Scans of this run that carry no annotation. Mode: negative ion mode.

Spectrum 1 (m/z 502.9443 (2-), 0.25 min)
92.9266   100%; 94.9237   33%; 96.9206   4%; 116.9711   26%; 150.8853   10%; 152.8826   14%; 198.8915   5%; 208.8451   5%; 210.8414   9%; 256.8505   4%; 256.9331   3%; 266.8037   3%; 268.8020   14%; 270.7985   6%

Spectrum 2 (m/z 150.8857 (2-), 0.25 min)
92.9266   100%

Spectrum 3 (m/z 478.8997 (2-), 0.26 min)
92.9266   100%; 94.9238   4%; 116.9712   11%; 150.8855   5%; 178.4098   2%; 198.8921   5%; 216.7191   2%; 232.8896   7%; 256.8508   4%; 450.2721   3%

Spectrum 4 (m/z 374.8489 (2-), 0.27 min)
92.9266   100%; 94.9237   96%; 116.9711   2%; 150.8857   8%; 152.8825   19%; 206.9398   3%; 210.8417   21%; 269.4346   2%; 292.9420   2%

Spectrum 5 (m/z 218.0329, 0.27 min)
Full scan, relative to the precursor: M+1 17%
57.4060   86%; 62.5271   74%; 71.4093   100%; 75.4260   73%; 120.1322   80%

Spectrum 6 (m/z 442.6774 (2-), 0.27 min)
92.9266   100%; 94.9237   33%; 104.6266   2%; 150.8856   16%; 152.8826   11%; 205.8073   2%; 208.8458   11%; 210.8417   13%; 229.2135   2%; 266.3589   2%; 266.8043   9%; 268.8008   18%; 274.0595   3%; 420.5950   2%

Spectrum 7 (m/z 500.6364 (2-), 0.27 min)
83.7009   3%; 92.9266   100%; 94.9236   41%; 105.8821   3%; 142.9288   4%; 150.8855   31%; 152.8826   18%; 153.0226   4%; 175.4854   3%; 208.8445   14%; 210.8412   18%; 240.1365   3%; 266.8050   20%; 268.8008   26%

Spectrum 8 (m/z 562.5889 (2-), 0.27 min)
92.9266   89%; 94.9236   100%; 116.9712   11%; 150.8859   11%; 152.8827   22%; 198.8915   6%; 210.8413   15%; 212.8392   7%; 234.8860   14%; 256.8511   9%; 258.8470   14%; 268.8011   18%; 270.7989   22%; 328.7586   7%

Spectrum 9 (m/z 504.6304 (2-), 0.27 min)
92.9265   55%; 94.9236   100%; 116.9713   15%; 118.9681   14%; 150.8859   11%; 152.8827   16%; 154.8795   7%; 198.8920   5%; 208.8455   6%; 210.8421   7%; 212.8387   5%; 258.8481   8%; 268.8005   10%; 270.7975   12%

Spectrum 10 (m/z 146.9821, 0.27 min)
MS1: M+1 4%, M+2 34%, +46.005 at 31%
89.0230   100%

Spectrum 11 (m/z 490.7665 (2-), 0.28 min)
71.6616   3%; 92.9266   100%; 94.9237   48%; 95.2181   3%; 150.8856   17%; 152.8827   21%; 198.8913   4%; 208.8456   8%; 210.8425   19%; 266.8051   3%; 268.8006   22%; 288.3365   3%; 314.8092   4%

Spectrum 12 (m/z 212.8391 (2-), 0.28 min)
87.0073   7%; 92.9266   24%; 94.9237   100%; 96.9207   25%

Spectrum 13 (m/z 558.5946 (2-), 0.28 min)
72.3513   7%; 82.2757   6%; 92.9266   100%; 94.9235   43%; 96.9206   8%; 102.3003   6%; 150.8858   35%; 152.8824   23%; 208.8446   27%; 210.8419   15%; 266.8046   34%; 268.8009   44%; 281.2936   6%; 326.7607   11%

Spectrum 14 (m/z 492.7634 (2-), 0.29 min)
92.9266   81%; 94.9237   100%; 96.9212   12%; 141.0155   11%; 150.8855   14%; 152.8824   27%; 154.8796   10%; 158.9603   6%; 210.8424   18%; 212.8397   11%; 246.9806   9%; 258.8477   6%; 268.8015   16%; 270.7982   25%

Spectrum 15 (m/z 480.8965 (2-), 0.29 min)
92.9266   68%; 94.9237   100%; 116.9709   12%; 118.9678   5%; 152.8827   9%; 176.9278   5%; 198.8913   4%; 200.8884   3%; 208.8456   4%; 230.9856   3%; 234.8865   11%; 256.8516   5%; 258.8484   10%; 337.6614   3%

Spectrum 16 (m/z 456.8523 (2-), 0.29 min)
67.7340   4%; 92.9266   100%; 94.9236   97%; 116.9714   6%; 150.8860   7%; 152.8828   22%; 161.6586   3%; 177.3647   4%; 210.8421   21%; 244.7181   3%; 256.8489   4%; 258.8480   4%; 302.5594   4%; 451.3988   4%

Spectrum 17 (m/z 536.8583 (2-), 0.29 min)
63.3620   3%; 92.9266   100%; 94.9239   9%; 115.3752   2%; 116.9709   6%; 141.3088   2%; 150.8855   17%; 198.8923   5%; 208.8442   18%; 232.8897   8%; 243.0670   3%; 256.8518   12%; 290.8495   6%; 314.8102   6%

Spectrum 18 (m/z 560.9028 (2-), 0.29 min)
92.9266   100%; 94.9237   14%; 116.9710   16%; 150.8856   9%; 152.8828   6%; 174.9305   3%; 198.8920   5%; 210.8429   4%; 232.8898   11%; 256.8512   13%; 266.8041   3%; 268.8019   11%; 270.7975   4%; 314.8096   3%

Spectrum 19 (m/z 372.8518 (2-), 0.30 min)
92.9266   100%; 94.9238   4%; 127.0005   3%; 141.0157   4%; 150.8853   13%; 208.8448   13%

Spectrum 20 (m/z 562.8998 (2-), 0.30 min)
92.9266   80%; 94.9237   100%; 116.9709   14%; 150.8859   6%; 152.8826   15%; 198.8919   5%; 200.8885   8%; 210.8414   7%; 234.8858   16%; 256.8506   6%; 258.8477   19%; 268.8010   9%; 270.7985   10%; 316.8062   5%

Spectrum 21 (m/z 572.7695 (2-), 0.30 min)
92.9266   100%; 94.9236   60%; 150.8852   15%; 152.8826   16%; 175.5489   7%; 208.8441   13%; 210.8413   29%; 217.6807   7%; 256.8505   32%; 258.8479   18%; 268.8000   32%; 316.8072   22%; 474.6203   8%; 536.1534   6%

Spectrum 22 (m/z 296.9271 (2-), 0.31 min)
92.9266   100%; 94.9236   18%; 96.9206   18%; 116.9712   21%; 117.0543   6%

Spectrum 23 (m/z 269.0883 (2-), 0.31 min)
89.0230   23%; 92.9266   100%; 94.9237   65%; 150.8855   6%; 152.8826   9%

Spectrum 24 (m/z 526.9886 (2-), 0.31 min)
59.0124   6%; 92.9266   14%; 94.9236   4%; 116.9711   100%; 141.0157   19%; 198.8916   21%; 198.9747   4%; 222.9368   7%; 280.8951   11%; 280.9793   2%

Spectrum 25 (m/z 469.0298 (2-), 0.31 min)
59.0124   45%; 92.9265   6%; 94.9238   4%; 116.9711   11%; 141.0158   100%; 222.9365   20%; 223.0203   3%; 304.9406   5%

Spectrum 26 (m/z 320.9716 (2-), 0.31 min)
59.0123   9%; 74.9603   5%; 92.9266   12%; 94.9238   3%; 96.9207   17%; 116.9712   100%; 141.0159   6%

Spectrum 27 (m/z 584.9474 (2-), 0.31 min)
92.9266   100%; 94.9237   8%; 116.9712   56%; 152.8817   4%; 174.9308   4%; 198.8919   21%; 198.9761   4%; 210.8423   3%; 222.9363   4%; 256.8511   23%; 256.9344   11%; 270.8011   3%; 280.8951   7%; 338.8550   7%

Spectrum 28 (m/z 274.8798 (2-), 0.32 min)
59.0125   3%; 89.0231   3%; 92.9266   37%; 94.9236   100%; 96.9207   7%; 152.8827   7%; 245.3825   2%

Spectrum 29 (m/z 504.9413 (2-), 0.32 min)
92.9266   28%; 94.9237   100%; 116.9711   23%; 118.9682   24%; 152.8831   4%; 198.8919   5%; 200.8889   13%; 258.8478   12%; 258.9303   3%; 270.7970   3%; 282.8918   4%; 336.5449   3%; 394.8984   3%; 411.9276   3%

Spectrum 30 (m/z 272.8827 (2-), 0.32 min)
92.9266   100%; 94.9237   33%; 96.9208   15%; 150.8855   4%; 154.8798   2%; 168.9986   3%

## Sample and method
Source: Homo sapiens
Mass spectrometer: Thermo Scientific Q Exactive Orbitrap
Run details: clinical group: secondary progressive multiple sclerosis; method: lipidomics negative mode; treatment: intracerebroventricular transplantation of allogeneic neural stem cells; material: cerebrospinal fluid; time: 6 months after transplantation; time group: FU6
Project: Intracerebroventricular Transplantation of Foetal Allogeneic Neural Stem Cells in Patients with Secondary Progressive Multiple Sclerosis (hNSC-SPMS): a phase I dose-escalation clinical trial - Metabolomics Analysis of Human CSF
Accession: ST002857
